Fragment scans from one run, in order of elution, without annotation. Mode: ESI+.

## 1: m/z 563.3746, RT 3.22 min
mass/charge:
211.049 288.923 291.161 295.134 319.186 330.962 335.194 363.147 365.095 383.183 385.196 433.933 478.996 482.024 484.894 519.158 519.498 520.910 546.220 548.360 561.239 563.375
relative abundance:
8 10 9 8 8 8 9 8 9 9 8 10 8 8 8 9 13 9 8 9 8 100

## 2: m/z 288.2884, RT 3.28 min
mass/charge:
101.003 144.094 146.002 151.076 169.104 171.079 182.072 183.066 187.115 189.083 196.006 201.087 205.129 207.135 212.897 223.140 233.156 242.106 243.112 248.134 253.147 258.079 265.089 269.097 270.214 273.214 286.313 288.290
relative abundance:
7 8 7 6 7 7 6 6 8 7 6 8 6 8 7 7 14 6 8 7 6 7 6 6 7 16 17 100

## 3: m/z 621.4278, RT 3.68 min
mass/charge:
97.102 150.144 179.207 251.027 279.206 287.123 290.963 311.217 315.189 316.199 320.186 326.164 331.241 333.036 333.199 334.199 335.186 335.232 336.240 341.188 478.281 485.126 526.571 533.232 568.419 619.303 619.451 621.421
relative abundance:
7 8 8 6 6 8 7 8 47 7 6 8 6 7 100 16 7 11 13 8 8 6 6 7 7 6 7 9

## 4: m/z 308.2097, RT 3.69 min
mass/charge:
95.086 97.102 135.115 137.133 147.123 151.160 155.147 163.001 164.098 173.098 183.140 201.048 219.089 225.226 235.205 253.154 253.218 290.198 290.702 291.163 292.163 293.207 299.206 299.361 299.707 300.212 300.712 308.209
relative abundance:
18 20 20 22 25 18 24 22 23 23 22 20 19 22 23 22 62 100 23 30 27 42 98 19 62 22 20 60

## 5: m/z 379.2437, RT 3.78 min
mass/charge:
117.031 123.079 148.020 149.065 178.935 187.150 222.051 223.994 243.935 255.123 261.157 276.109 286.958 287.906 297.961 301.354 319.129 320.143 336.061 339.151 339.180 344.837 361.245 365.311 377.225 379.246
relative abundance:
4 4 4 4 4 3 3 5 4 3 4 4 4 4 4 3 3 3 4 4 4 5 4 4 3 100

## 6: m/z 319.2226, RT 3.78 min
mass/charge:
139.114 149.097 160.135 163.024 163.107 179.963 188.050 197.969 198.990 207.126 213.121 239.162 240.163 241.166 241.990 248.178 257.977 261.080 281.195 289.109 316.330 317.112 317.201 317.343 319.221
relative abundance:
8 7 7 9 7 7 6 8 7 8 7 100 15 7 6 7 9 6 6 7 7 9 10 7 15

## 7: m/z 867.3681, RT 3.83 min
mass/charge:
158.018 226.953 276.161 313.994 320.238 333.192 376.808 437.191 438.189 453.164 453.259 454.172 455.169 456.165 642.813 713.838 723.789 728.692 820.762
relative abundance:
5 9 5 7 6 6 5 15 4 100 6 22 18 5 8 8 5 6 6

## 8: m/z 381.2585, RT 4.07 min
mass/charge:
95.084 97.100 163.113 173.085 205.152 211.063 223.132 224.922 229.051 243.945 273.243 290.180 294.966 300.209 302.056 302.136 305.205 307.155 308.940 309.140 309.385 329.993 343.044 377.234 379.189 379.243 379.321 381.261
relative abundance:
8 6 8 6 7 6 8 7 6 8 7 8 8 7 8 8 11 6 8 8 6 8 7 7 7 20 9 100

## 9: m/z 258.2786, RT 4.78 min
mass/charge:
102.125 105.072 130.058 136.117 137.129 162.971 177.960 179.000 179.069 181.962 182.161 193.191 199.971 202.980 207.169 213.133 214.923 228.085 239.152 240.266 241.276 242.105 256.262 256.302 258.278
relative abundance:
6 6 6 7 6 7 8 8 6 6 7 6 9 6 9 6 10 9 5 6 8 6 16 7 100

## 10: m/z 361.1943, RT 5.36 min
mass/charge:
64.064 123.117 155.145 160.004 181.015 187.030 211.060 249.123 262.168 283.198 283.275 286.338 290.203 293.210 294.215 295.212 297.178 297.219 299.206 315.198 319.182 327.185 329.685 335.664 341.204 345.185 359.213 361.196
relative abundance:
6 5 7 5 5 5 6 6 7 6 5 5 7 100 34 5 5 5 6 7 6 6 5 8 7 7 9 7

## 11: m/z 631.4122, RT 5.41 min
mass/charge:
293.208 294.212 295.214 361.197 362.198
relative abundance:
100 20 2 34 9

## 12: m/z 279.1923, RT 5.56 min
mass/charge:
123.124 141.884 150.129 169.970 187.924 191.141 192.881 194.940 195.911 201.186 203.181 213.926 230.919 230.955 234.953 236.943 262.220 265.256 277.185 277.222 279.191
relative abundance:
8 8 8 7 6 7 7 7 7 6 5 8 7 7 6 6 7 8 6 5 100

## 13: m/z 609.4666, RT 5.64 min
mass/charge:
123.046 226.959 265.962 289.221 291.187 293.136 293.206 295.154 301.212 335.682 338.397 339.252 339.320 340.256 341.251 398.868 399.759 428.923 458.222 464.785 467.173 489.167 509.409 520.823 523.156 541.159 551.128
relative abundance:
6 7 12 8 5 7 7 6 5 7 6 100 6 27 6 6 5 5 5 5 6 6 5 5 8 5 6

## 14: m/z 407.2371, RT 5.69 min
mass/charge:
157.027 169.993 189.044 241.121 248.125 255.231 257.002 310.912 325.194 331.186 339.186 339.250 339.310 339.745 340.251 341.264 351.160 359.243 361.235 362.248 379.246 387.237 405.205
relative abundance:
6 5 5 5 5 5 5 8 5 5 11 100 8 5 27 8 6 5 9 5 7 6 7

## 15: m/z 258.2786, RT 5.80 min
mass/charge:
123.117 129.956 160.992 196.988 199.142 201.033 216.013 218.006 224.087 239.141 240.272 241.950 252.957 256.270 256.299 258.280
relative abundance:
8 6 8 5 6 7 7 6 7 7 6 7 6 12 24 100

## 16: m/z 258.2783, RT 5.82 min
mass/charge:
103.078 107.085 125.095 134.983 171.119 199.997 214.923 215.203 215.969 217.094 217.965 218.936 220.127 237.044 238.895 240.143 256.260 256.303 258.280
relative abundance:
6 5 7 8 5 5 7 7 5 6 6 5 7 5 8 5 5 17 100

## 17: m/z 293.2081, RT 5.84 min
mass/charge:
77.104 99.081 105.070 107.050 117.070 135.114 149.031 151.110 155.115 158.966 160.131 161.132 163.148 167.033 171.117 179.143 193.124 237.078 238.775 241.197 249.255 259.199 273.214 277.215 278.222 291.150 291.196 293.209
relative abundance:
11 15 14 10 10 28 13 16 12 13 34 11 14 10 11 15 15 11 10 19 11 11 13 100 26 10 19 65

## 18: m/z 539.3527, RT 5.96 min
mass/charge:
166.087 199.058 200.066 229.102 254.152 263.162 267.181 288.917 305.918 308.797 311.808 325.163 326.163 339.250 349.246 397.169 462.206 475.808 483.821 489.480 490.172 492.474 497.362 498.495 498.993 515.126 522.305 539.355
relative abundance:
10 14 9 9 6 8 8 6 7 8 7 49 7 8 8 7 8 7 7 8 11 7 7 8 8 7 7 100

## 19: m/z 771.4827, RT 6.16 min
mass/charge:
216.100 218.009 230.934 242.932 251.178 311.011 341.219 342.218 362.923 422.112 456.166 499.214 535.090 581.172 666.209 688.778 712.914 718.696 754.828 756.310 767.528 768.499 768.543 768.620 769.305 769.558 771.487
relative abundance:
9 8 7 9 9 8 11 14 8 9 9 8 8 7 10 8 10 8 8 7 5 7 7 7 7 8 100

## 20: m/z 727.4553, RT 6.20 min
mass/charge:
207.098 218.071 272.155 301.164 303.133 339.228 341.203 342.216 357.171 371.247 419.176 433.071 436.940 442.181 442.331 461.162 468.121 470.941 518.759 530.745 534.893 546.718 553.102 573.207 653.053 659.339 725.934 727.459
relative abundance:
3 4 4 4 3 4 7 3 3 3 7 4 4 3 3 4 4 4 3 3 3 4 4 3 4 4 3 100

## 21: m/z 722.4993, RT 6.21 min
mass/charge:
164.077 175.120 226.953 247.207 281.098 284.072 287.150 291.233 293.205 308.237 319.232 341.208 411.209 413.274 426.195 426.791 429.855 435.153 447.912 585.200 634.716 636.789 641.345 653.388 668.904 705.463 722.507
relative abundance:
32 29 38 29 36 28 32 39 28 34 36 39 33 31 29 32 34 35 36 31 30 33 21 29 33 55 100

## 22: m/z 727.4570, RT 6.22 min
mass/charge:
183.096 201.048 257.092 276.973 297.103 337.105 346.406 376.855 386.239 390.856 406.878 442.319 443.169 447.241 449.252 484.981 491.777 581.969 659.400 672.125 672.904 677.445 687.098 687.985 701.071 723.511 725.457 727.458
relative abundance:
4 4 3 4 3 3 3 4 3 4 3 3 3 3 3 3 3 3 3 3 4 3 4 3 3 5 3 100

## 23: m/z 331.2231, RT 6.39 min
mass/charge:
92.060 105.068 107.083 110.105 137.093 175.015 196.006 207.209 211.063 212.239 216.162 217.193 217.871 223.016 241.152 272.299 287.164 290.149 293.147 297.278 307.155 308.150 328.689 329.084 329.136 329.219 329.243 331.225
relative abundance:
3 3 3 3 3 2 2 3 2 3 3 3 3 3 3 3 3 3 3 3 3 3 3 3 4 2 3 100

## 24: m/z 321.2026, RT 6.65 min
mass/charge:
112.074 173.093 193.166 197.986 227.202 241.103 275.897 280.178 289.184 303.296 319.100 319.150 319.161 319.225 321.203
relative abundance:
5 5 5 6 5 5 5 8 6 7 5 5 11 12 100

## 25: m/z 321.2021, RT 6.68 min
mass/charge:
117.069 123.071 132.003 157.012 164.899 185.019 187.112 226.138 237.108 237.163 237.912 250.092 261.132 265.022 282.920 297.092 319.065 319.184 319.222 319.264 321.203
relative abundance:
9 6 9 7 8 7 6 7 8 6 7 7 7 6 6 6 6 5 17 6 100

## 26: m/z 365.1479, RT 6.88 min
mass/charge:
118.873 158.960 226.949 227.130 236.215 286.312 287.316 301.144 307.142 308.158 309.205 330.210 344.184 346.329 362.238 363.194 363.255
relative abundance:
9 7 7 10 8 6 9 8 7 8 100 7 7 9 8 17 5

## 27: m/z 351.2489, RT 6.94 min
mass/charge:
125.126 135.004 147.005 213.912 219.195 222.155 227.127 236.211 239.092 272.233 281.903 293.217 308.213 309.204 309.710 310.209 310.854 311.213 313.308 320.268 321.201 333.251 342.207 349.180 349.276 351.250
relative abundance:
8 8 7 6 9 7 8 7 7 7 8 7 5 79 6 30 7 12 9 6 9 7 6 49 8 100

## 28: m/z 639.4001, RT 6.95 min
mass/charge:
159.116 179.133 183.078 188.058 195.054 220.943 309.202 309.322 310.208 311.211 311.239 321.230 334.287 337.210 338.107 345.240 351.186 351.248 352.260 389.272 414.294 509.189 596.166 639.407
relative abundance:
6 8 6 6 7 9 100 7 21 7 6 6 6 7 7 29 5 15 7 7 7 8 6 52

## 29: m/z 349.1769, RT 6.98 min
mass/charge:
145.049 157.062 164.154 191.047 197.200 205.043 214.748 219.210 227.160 241.069 254.060 254.989 276.105 277.161 278.219 285.180 293.126 301.067 309.203 310.088 310.207 324.039 333.087 335.350 347.171 347.266 349.178
relative abundance:
4 5 4 5 5 4 5 4 4 4 4 4 4 4 4 5 5 4 3 4 8 3 6 4 3 5 100

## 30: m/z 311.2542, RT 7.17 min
mass/charge:
176.899 176.963 180.103 190.135 193.163 200.036 214.258 222.918 239.160 243.100 245.149 263.241 277.208 292.160 308.748 309.122 309.202 309.244 311.255
relative abundance:
5 5 6 6 5 4 4 4 4 4 5 3 7 4 4 5 24 5 100

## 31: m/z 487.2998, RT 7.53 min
mass/charge:
129.047 153.089 153.111 217.070 218.085 224.015 235.093 236.095 304.062 338.275 342.177 360.216 388.220 409.990 460.303 466.945 485.222 485.285 485.783 487.303
relative abundance:
7 7 7 7 7 9 42 7 7 9 7 6 6 6 7 7 7 8 7 100

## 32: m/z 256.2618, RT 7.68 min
mass/charge:
120.991 123.119 133.912 135.117 171.103 176.151 196.142 196.915 211.201 218.942 221.185 229.071 237.220 237.869 244.084 254.147 256.264
relative abundance:
4 3 3 4 4 3 3 3 3 3 3 3 3 3 3 3 100

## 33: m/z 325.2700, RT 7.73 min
mass/charge:
120.993 127.112 163.051 233.128 257.069 259.853 259.946 267.268 281.899 284.119 285.278 286.310 291.340 294.945 299.822 323.196 323.343 325.272
relative abundance:
4 5 4 5 3 5 4 3 3 4 6 11 4 5 4 4 4 100

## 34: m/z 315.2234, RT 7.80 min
mass/charge:
135.120 139.081 163.151 179.890 184.924 185.929 193.949 232.118 233.980 235.209 238.124 244.262 258.920 272.966 285.177 291.102 295.900 296.191 298.308 313.159 313.205 315.226
relative abundance:
7 11 8 8 7 6 6 7 6 6 8 9 8 7 11 7 9 7 7 6 16 100

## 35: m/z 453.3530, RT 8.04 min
mass/charge:
122.068 133.101 197.122 206.168 225.150 254.866 267.190 292.160 302.008 309.239 311.222 312.232 319.033 323.218 325.237 339.249 340.248 340.895 341.284 351.251 352.244 435.345 436.359 439.360 450.168 451.239 451.314 453.356
relative abundance:
9 7 9 7 7 8 7 9 9 8 7 8 7 10 8 9 7 7 10 15 17 10 7 7 7 7 10 100

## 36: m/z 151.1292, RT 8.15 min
mass/charge:
105.074 120.080 121.085 122.093 128.971 134.099 135.071 135.105 136.113 149.023 151.129
relative abundance:
24 21 23 17 17 20 22 100 23 19 34

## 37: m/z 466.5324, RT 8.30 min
mass/charge:
170.188 177.114 195.102 197.970 206.998 214.918 241.094 242.286 243.281 253.106 259.985 265.959 268.790 284.180 343.074 349.150 353.207 357.202 396.218 420.226 433.387 449.215 450.223 463.290 463.783 464.177 464.312 466.534
relative abundance:
8 7 7 8 6 7 7 7 7 6 6 7 7 8 9 12 8 8 7 8 7 7 8 17 10 7 9 100

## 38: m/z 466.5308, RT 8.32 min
mass/charge:
149.094 165.086 176.112 180.064 185.154 185.895 185.960 187.033 242.285 263.126 265.967 300.205 352.900 353.873 364.217 365.137 397.158 402.263 419.166 441.127 442.193 463.274 463.779 464.266 464.303 466.534
relative abundance:
9 10 8 7 8 12 9 12 13 10 7 7 9 8 9 10 7 9 7 7 8 11 11 8 9 100

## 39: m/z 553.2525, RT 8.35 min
mass/charge:
133.087 192.972 200.103 226.950 230.934 285.107 289.167 298.109 299.189 299.213 319.218 328.267 341.369 351.145 371.216 377.887 409.169 419.178 420.891 459.233 485.275 495.336 517.314 521.751 525.034 533.246 551.348 553.255
relative abundance:
6 6 5 5 6 6 6 6 6 6 5 6 8 6 5 6 6 8 6 7 5 5 5 5 5 5 14 100

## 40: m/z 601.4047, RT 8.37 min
mass/charge:
174.018 207.095 226.959 252.208 277.142 278.216 291.193 315.193 350.204 363.210 377.232 405.255 433.294 434.296 466.290 473.341 474.330 475.307 477.311 507.320 513.357 555.368 557.365 568.243 583.390 599.349 599.391 601.407
relative abundance:
8 9 11 8 7 7 10 7 10 14 8 11 12 9 11 15 18 22 8 8 10 17 9 8 11 9 8 100

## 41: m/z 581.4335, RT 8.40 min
mass/charge:
149.128 185.133 195.110 199.136 209.153 215.145 235.197 257.191 265.174 299.194 311.207 311.232 312.230 315.180 317.215 336.897 361.900 378.882 563.418 564.454 578.254 578.412 579.207 579.351 579.514 581.436
relative abundance:
5 8 7 6 7 6 6 6 7 4 6 7 5 7 5 9 7 6 4 7 5 4 6 6 6 100

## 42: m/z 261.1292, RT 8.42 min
mass/charge:
119.087 125.944 139.037 193.005 217.149 239.838 258.274 259.010 259.111 259.280 261.132
relative abundance:
7 6 5 5 6 6 5 6 6 17 100

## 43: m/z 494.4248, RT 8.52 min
mass/charge:
158.986 177.119 178.135 181.072 196.137 205.152 215.148 243.290 283.184 288.916 290.927 336.276 336.779 337.284 337.786 339.302 349.172 355.245 362.934 364.753 373.272 427.087 433.283 448.270 453.722 463.271 492.345 492.551
relative abundance:
12 10 9 8 15 8 9 8 10 9 8 100 28 17 10 9 9 16 9 8 10 10 8 10 10 8 8 11

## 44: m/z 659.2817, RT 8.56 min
mass/charge:
121.063 135.002 196.949 214.160 226.951 228.272 269.172 294.970 325.960 337.143 339.285 340.288 341.291 341.825 381.296 399.191 402.255 425.292 456.844 495.240 525.304 525.883 556.775 594.283 607.342 644.199 657.373 659.282
relative abundance:
8 8 11 13 9 11 10 8 9 8 100 40 7 9 9 8 12 10 12 10 8 10 9 9 8 9 20 31

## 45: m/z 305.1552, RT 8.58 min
mass/charge:
111.118 123.117 129.992 154.083 156.113 183.094 212.239 218.904 220.932 263.159 266.212 303.106 303.165 305.158
relative abundance:
6 5 6 7 8 5 7 6 6 7 5 9 6 100

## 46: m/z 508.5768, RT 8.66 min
mass/charge:
133.087 135.113 160.917 207.006 226.953 243.945 263.136 275.141 288.924 293.198 294.208 302.984 346.162 379.216 434.294 437.257 448.995 463.260 468.294 469.789 471.387 472.191 472.317 493.425 505.319 505.366 506.674 508.578
relative abundance:
6 6 8 7 8 7 7 8 6 7 10 7 7 8 6 8 6 7 6 6 7 7 8 6 8 7 6 100

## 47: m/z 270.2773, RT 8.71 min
mass/charge:
109.100 135.006 135.115 140.109 141.822 158.176 158.966 173.189 238.145 239.135 250.894 270.279
relative abundance:
6 7 8 7 10 8 9 6 10 8 7 100

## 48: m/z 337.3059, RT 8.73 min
mass/charge:
109.115 111.115 113.130 129.129 129.990 143.140 149.026 167.148 167.182 171.173 191.135 195.207 211.098 215.127 216.133 219.180 236.119 253.289 281.198 294.730 295.195 297.314 312.159 323.177 331.204 335.120 335.215 337.308
relative abundance:
5 7 6 4 5 4 4 5 4 4 4 4 5 5 4 5 5 11 4 4 8 6 5 4 8 4 5 100

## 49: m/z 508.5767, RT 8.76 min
mass/charge:
123.117 141.088 156.118 193.105 199.094 256.268 284.287 304.976 329.017 338.305 425.139 427.334 438.231 490.524 494.716 508.578
relative abundance:
9 7 9 9 9 6 7 8 9 8 8 9 8 8 10 100

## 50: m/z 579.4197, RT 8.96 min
mass/charge:
155.105 166.059 174.084 195.101 225.075 226.949 235.215 251.165 265.317 275.213 275.891 279.189 307.236 309.166 352.218 365.228 366.232 374.113 379.908 436.312 451.301 465.319 468.304 491.337 561.412 562.416 563.420 579.422
relative abundance:
4 4 4 4 7 5 4 6 4 4 4 14 5 5 8 14 5 4 4 5 5 6 4 4 5 6 5 100

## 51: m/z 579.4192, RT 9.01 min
mass/charge:
165.083 200.861 207.096 207.117 219.139 242.930 251.197 254.215 288.920 309.206 347.934 372.171 436.433 459.308 465.317 477.316 478.160 478.321 479.321 530.373 541.389 543.425 562.421 576.387 576.872 577.350 577.393 579.422
relative abundance:
3 3 3 4 3 3 3 3 3 4 3 3 3 4 4 33 3 14 5 3 3 3 3 3 3 3 4 100

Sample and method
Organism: Cyanobacteria
Instrument: maXis
Preparation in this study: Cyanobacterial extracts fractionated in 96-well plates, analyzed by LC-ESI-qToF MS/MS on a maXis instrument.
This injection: method: LC-ESI-qToF MS/MS, maXis
Dataset: Cyanobacteria
